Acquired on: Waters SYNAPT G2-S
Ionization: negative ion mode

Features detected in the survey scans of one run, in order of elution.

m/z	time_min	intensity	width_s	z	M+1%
397.858	1.64	4.4e2	34	-	-
498.824	1.64	3.1e2	52	-	-
461.966	1.64	2.8e2	11	-	-
476.838	1.64	2.5e2	26	-	-
258.919	1.64	2.1e2	16	-	-
118.966	1.65	2.5e2	14	-	-
610.805	1.65	2.3e2	8	-	-
360.974	1.65	2.2e2	26	-	-
687.907	1.65	2.0e2	47	-	-
660.856	1.68	2.9e2	17	-	-
337.872	1.68	2.3e2	5	-	-
565.807	1.70	3.1e2	16	-	-
308.888	1.70	2.7e2	7	-	-
678.790	1.70	2.2e2	12	-	-
358.935	1.70	2.0e2	26	-	-
322.908	1.72	5.1e2	19	-	-
272.882	1.73	5.7e2	24	-	-
322.905	1.73	5.6e2	21	-	-
341.865	1.73	4.0e2	18	-	-
240.929	1.73	3.1e2	22	-	-
281.249	1.73	3.0e2	20	-	-
491.802	1.73	2.5e2	24	-	-
262.853	1.73	2.2e2	23	-	-
602.829	1.75	4.8e2	14	-	-
244.879	1.75	4.6e2	10	-	-
290.888	1.75	3.9e2	22	-	-
529.948	1.75	3.7e2	11	-	-
670.811	1.75	2.3e2	19	-	-
796.835	1.75	2.2e2	24	-	-
246.922	1.77	2.8e2	7	-	-
116.929	1.77	2.1e2	42	-	-
390.894	1.79	4.1e2	10	-	-
465.848	1.79	3.7e2	5	-	-
510.883	1.79	3.5e2	16	-	-
502.899	1.79	3.5e2	15	-	-
286.843	1.79	3.4e2	13	-	-
239.872	1.79	2.3e2	7	-	-
416.893	1.79	2.0e2	20	-	-
428.900	1.80	3.9e2	51	-	-
227.884	1.80	3.5e2	14	-	-
392.848	1.80	2.8e2	17	-	-
104.954	1.80	2.5e2	69	-	-
452.863	1.80	2.3e2	26	-	-
372.901	1.80	2.3e2	22	-	-
488.892	1.80	2.1e2	35	-	-
686.810	1.82	3.2e2	14	-	-
718.852	1.82	2.3e2	10	-	-
518.869	1.84	1.2e3	90	1	19
529.789	1.84	5.0e2	42	-	-
597.937	1.84	2.6e2	11	-	-
300.903	1.84	2.4e2	14	-	-
248.900	1.87	3.2e2	42	-	-
420.906	1.87	2.6e2	19	-	-
367.863	1.87	2.1e2	16	-	-
337.871	1.87	2.0e2	10	-	-
186.930	1.88	8.7e2	65	-	-
279.856	1.88	4.7e2	16	-	-
322.864	1.88	4.1e2	9	-	-
276.948	1.88	2.1e2	20	-	-
702.788	1.88	2.0e2	11	-	-
349.852	1.90	2.7e2	29	-	-
388.912	1.90	2.5e2	13	-	-
262.892	1.90	2.1e2	15	-	-
451.884	1.90	2.0e2	20	-	-
368.888	1.92	2.6e2	23	-	-
565.805	1.92	2.6e2	9	-	-
341.870	1.92	2.5e2	14	-	-
534.867	1.92	2.3e2	11	-	-
341.999	1.92	2.3e2	21	-	-
625.782	1.92	2.1e2	6	-	-
178.933	1.93	5.2e2	17	-	-
660.860	1.93	3.6e2	8	-	-
234.872	1.93	3.2e2	42	-	-
492.807	1.93	2.7e2	20	-	-
322.914	1.93	2.3e2	11	-	-
397.861	1.95	4.7e2	22	-	-
580.841	1.95	4.2e2	6	-	-
633.790	1.95	2.1e2	13	-	-
644.850	1.95	2.0e2	11	-	-
754.797	1.95	1.9e2	15	-	-
384.874	1.97	2.1e2	27	-	-
647.758	1.99	3.1e2	8	-	-
340.871	1.99	2.5e2	14	-	-
153.017	1.99	2.1e2	12	-	-
340.867	2.00	6.5e2	27	-	-
557.791	2.00	3.3e2	39	-	-
648.827	2.00	3.1e2	32	-	-
308.894	2.00	2.7e2	16	-	-
214.914	2.00	2.6e2	7	-	-
221.004	2.00	2.5e2	9	-	-
399.833	2.00	2.1e2	14	-	-
650.769	2.00	2.0e2	6	-	-
227.882	2.02	3.9e2	10	-	-
245.895	2.02	3.4e2	28	-	-
208.962	2.02	2.4e2	30	-	-
161.894	2.02	2.4e2	9	-	-
496.887	2.02	2.3e2	30	-	-
422.814	2.02	2.2e2	7	-	-
624.844	2.02	2.2e2	7	-	-
321.857	2.05	1.1e3	144	-	-
